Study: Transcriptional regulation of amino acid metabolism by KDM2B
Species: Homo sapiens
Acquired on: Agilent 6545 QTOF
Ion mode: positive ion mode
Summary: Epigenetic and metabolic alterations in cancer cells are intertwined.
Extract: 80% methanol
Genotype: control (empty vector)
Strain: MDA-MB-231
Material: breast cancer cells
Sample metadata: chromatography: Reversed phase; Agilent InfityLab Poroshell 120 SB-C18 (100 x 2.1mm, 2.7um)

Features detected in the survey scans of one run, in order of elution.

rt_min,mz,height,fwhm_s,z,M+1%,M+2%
16.99,750.556,1.5e5,34,-,-,-
17.00,410.347,8.6e5,5,-,-,-
17.00,321.314,6.0e5,12,-,-,-
17.00,369.382,3.3e5,15,-,-,-
17.00,458.438,2.8e5,24,1,42,-
17.00,962.634,2.8e5,13,1,75,-
17.00,382.386,2.0e5,4,-,-,-
17.00,286.245,1.9e5,8,-,-,-
17.01,253.215,1.2e6,4,1,16,-
17.01,324.252,4.0e5,3,-,-,-
17.01,113.060,1.9e5,36,-,-,-
17.02,330.208,6.5e5,10,-,-,-
17.02,298.273,6.3e5,5,-,-,-
17.02,438.411,5.3e5,16,1,38,-
17.02,272.257,4.3e5,6,-,-,-
17.02,319.303,2.7e5,12,-,-,-
17.02,307.201,1.7e5,5,-,-,-
17.02,422.324,1.6e5,11,-,-,-
17.04,454.372,9.3e5,3,-,-,-
17.04,416.391,6.7e5,46,1,39,-
17.04,370.294,4.6e5,6,-,-,-
17.04,468.458,2.5e5,17,-,-,-
17.04,416.266,2.4e5,5,-,-,-
17.04,296.277,2.2e5,3,-,-,-
17.04,167.982,1.5e5,54,-,-,-
17.05,586.547,2.3e5,24,-,-,-
17.05,367.295,2.3e5,5,-,-,-
17.05,312.914,1.6e5,44,-,-,-
17.06,318.299,1.1e6,19,-,-,-
17.06,380.197,1.0e6,4,-,-,-
17.06,498.400,7.0e5,4,1,23,-
17.06,436.259,5.1e5,3,-,-,-
17.06,309.253,2.6e5,7,-,-,-
17.06,647.642,1.5e5,7,-,-,-
17.07,422.289,5.2e5,5,-,-,-
17.07,542.425,4.8e5,5,-,-,-
17.07,283.072,3.6e5,3,-,-,-
17.07,130.987,3.6e5,140,-,-,-
17.07,414.321,3.2e5,6,-,-,-
17.07,459.239,1.8e5,6,-,-,-
17.07,160.953,1.5e5,42,-,-,-
17.08,381.296,9.4e5,8,1,25,-
17.08,405.262,2.6e5,4,-,-,-
17.08,404.372,2.0e5,12,-,-,-
17.09,402.338,6.1e5,5,-,-,-
17.09,395.399,4.7e5,10,-,-,-
17.09,458.347,3.9e5,5,1,34,-
17.09,450.320,1.8e5,3,-,-,-
17.10,586.453,6.0e5,3,-,-,-
17.10,329.322,3.9e5,130,-,-,-
17.10,368.315,2.9e5,6,-,-,-
17.10,407.278,2.5e5,4,-,-,-
17.10,117.102,2.1e5,6,-,-,-
17.10,327.336,1.8e5,5,-,-,-
17.10,424.305,1.6e5,4,-,-,-
17.10,160.990,1.6e5,16,-,-,-
17.12,704.707,7.2e5,8,1,50,16
17.12,267.267,5.3e5,130,-,-,-
17.12,630.478,4.7e5,4,1,24,-
17.12,502.372,4.3e5,4,1,31,-
17.12,334.294,1.8e5,10,-,-,-
17.12,951.870,1.8e5,96,-,-,-
17.12,213.184,1.8e5,19,-,-,-
17.12,403.379,1.6e5,10,-,-,-
17.12,378.348,1.6e5,7,-,-,-
17.13,326.305,5.0e5,8,-,-,-
17.13,358.331,3.2e5,8,-,-,-
17.13,674.504,3.0e5,3,-,-,-
17.13,153.005,2.6e5,78,-,-,-
17.14,341.304,9.0e5,10,1,24,-
17.14,235.169,3.7e5,151,-,-,-
17.14,432.449,1.6e5,15,-,-,-
17.15,295.273,9.1e5,19,1,21,-
17.15,736.540,5.2e5,15,-,-,-
17.15,402.375,4.3e5,4,-,-,-
17.15,493.406,2.7e5,20,-,-,-
17.15,386.362,2.6e5,8,-,-,-
17.15,764.573,2.6e5,17,-,-,-
17.16,91.039,2.8e5,3,-,-,-
17.16,678.476,2.8e5,8,-,-,-
17.16,323.293,2.6e5,11,-,-,-
17.16,466.379,1.8e5,8,-,-,-
17.16,506.383,1.6e5,22,-,-,-
17.17,502.317,6.6e5,3,1,36,-
17.17,303.252,4.2e5,3,-,-,-
17.17,590.426,3.8e5,7,1,30,-
17.17,634.451,3.1e5,8,1,44,-
17.17,534.333,2.8e5,6,-,-,-
17.17,517.307,2.5e5,7,-,-,-
17.17,460.292,2.3e5,4,-,-,-
17.17,485.288,1.8e5,3,-,-,-
17.17,284.294,1.6e5,9,-,-,-
17.17,153.138,1.5e5,6,-,-,-
17.19,320.279,3.8e5,4,-,-,-
17.19,407.267,3.2e5,3,-,-,-
17.19,208.011,2.8e5,199,-,-,-
17.19,440.266,2.7e5,6,-,-,-
17.19,280.210,2.6e5,12,-,-,-
17.19,227.211,2.2e5,54,-,-,-
17.20,250.086,1.0e6,3,-,-,-
17.20,362.210,4.7e5,3,-,-,-
17.20,275.163,2.5e5,16,-,-,-
17.20,129.102,1.5e5,18,-,-,-
17.21,422.324,2.3e5,7,-,-,-
17.22,682.486,4.0e5,39,-,-,-
17.22,373.377,2.4e5,24,-,-,-
17.22,722.501,1.8e5,7,-,-,-
17.22,766.529,1.6e5,6,-,-,-
17.23,708.510,1.1e6,32,1,52,13
17.23,492.404,6.9e5,28,-,-,-
17.23,399.358,4.5e5,3,-,-,-
17.23,186.004,2.0e5,14,-,-,-
17.23,600.413,2.0e5,11,-,-,-
17.23,319.295,2.0e5,14,-,-,-
17.23,312.325,1.6e5,34,-,-,-
17.23,353.352,1.6e5,8,-,-,-
17.23,370.403,1.6e5,15,-,-,-
17.24,426.394,4.5e5,6,-,-,-
17.24,136.112,3.4e5,19,-,-,-
17.24,737.545,2.8e5,24,1,34,-
17.24,938.852,2.1e5,17,-,-,-
17.24,568.498,2.0e5,6,-,-,-
17.25,586.510,3.0e5,8,-,-,-
17.25,568.473,1.9e5,6,-,-,-
17.25,197.117,1.7e5,7,-,-,-
17.25,388.341,1.6e5,8,-,-,-
17.27,422.290,2.6e5,3,-,-,-
17.27,301.215,1.9e5,5,-,-,-
17.27,809.818,1.6e5,24,-,-,-
17.28,468.389,8.9e5,9,1,32,-
17.28,665.458,7.9e5,32,-,-,-
17.28,367.132,6.9e5,4,1,20,-
17.28,424.363,5.9e5,9,-,-,-
17.28,201.006,2.5e5,53,-,-,-
17.28,300.260,2.5e5,5,-,-,-
17.28,336.310,2.3e5,8,-,-,-
17.29,512.415,9.5e5,9,-,-,-
17.29,281.247,9.2e5,6,-,-,-
17.29,117.091,1.9e5,11,-,-,-
17.29,533.441,1.6e5,32,-,-,-
17.32,557.444,3.0e5,9,-,-,-
17.32,503.148,2.3e5,6,-,-,-
17.32,399.346,1.7e5,6,-,-,-
17.34,83.086,2.1e5,4,-,-,-
17.35,396.403,1.7e5,33,-,-,-
17.36,272.257,4.8e5,6,-,-,-
17.36,384.346,2.2e5,13,-,-,-
17.36,327.288,1.6e5,15,-,-,-
17.37,181.049,1.0e6,8,-,-,-
17.37,290.268,3.5e5,5,-,-,-
17.37,689.523,3.2e5,8,-,-,-
17.37,413.266,3.1e5,6,-,-,-
17.37,568.575,2.2e5,10,-,-,-
17.37,587.399,1.7e5,16,-,-,-
17.37,398.362,1.6e5,14,-,-,-
17.38,600.468,1.3e6,8,1,32,-
17.38,644.492,1.3e6,8,1,38,-
17.38,556.439,1.1e6,8,-,-,-
17.38,275.257,5.6e5,3,-,-,-
17.38,732.546,4.7e5,8,-,-,-
17.38,776.572,2.4e5,8,-,-,-
17.38,500.337,2.0e5,3,-,-,-
17.38,163.132,1.5e5,8,-,-,-
17.39,255.231,1.3e6,4,1,15,-
17.39,292.283,5.6e5,4,-,-,-
17.39,129.979,3.9e5,9,-,-,-
17.39,91.056,3.6e5,23,-,-,-
17.39,300.289,2.8e5,3,-,-,-
17.39,422.324,2.1e5,6,-,-,-
17.39,320.315,1.5e5,3,-,-,-
17.40,242.247,1.3e6,3,-,-,-
17.42,381.383,4.8e5,16,-,-,-
17.43,826.829,9.8e5,22,-,-,-
17.43,688.518,8.3e5,8,-,-,-
17.43,468.457,4.2e5,3,-,-,-
17.43,295.273,2.5e5,10,-,-,-
17.43,733.548,2.3e5,8,-,-,-
17.43,432.449,2.0e5,8,-,-,-
17.43,402.321,1.7e5,7,-,-,-
17.43,399.364,1.7e5,12,-,-,-
17.43,777.574,1.6e5,6,-,-,-
17.43,509.423,1.6e5,14,-,-,-
17.43,289.251,1.5e5,3,-,-,-
17.44,269.247,7.4e5,5,-,-,-
17.44,807.815,6.8e5,21,-,-,-
17.44,438.440,5.8e5,31,-,-,-
17.44,263.236,3.8e5,4,-,-,-
17.44,321.239,2.5e5,5,-,-,-
17.44,287.257,2.2e5,3,-,-,-
17.44,83.086,1.9e5,21,-,-,-
17.45,380.336,6.6e5,3,-,-,-
17.45,417.336,2.3e5,6,-,-,-
17.45,337.221,1.7e5,23,-,-,-
17.46,284.266,2.5e5,6,-,-,-
17.47,424.363,6.2e5,6,-,-,-
17.47,286.273,3.7e5,4,-,-,-
17.47,403.303,2.3e5,3,-,-,-
17.47,348.273,1.6e5,5,-,-,-
17.48,959.963,2.2e5,8,-,-,-
17.50,414.299,6.8e5,4,1,33,-
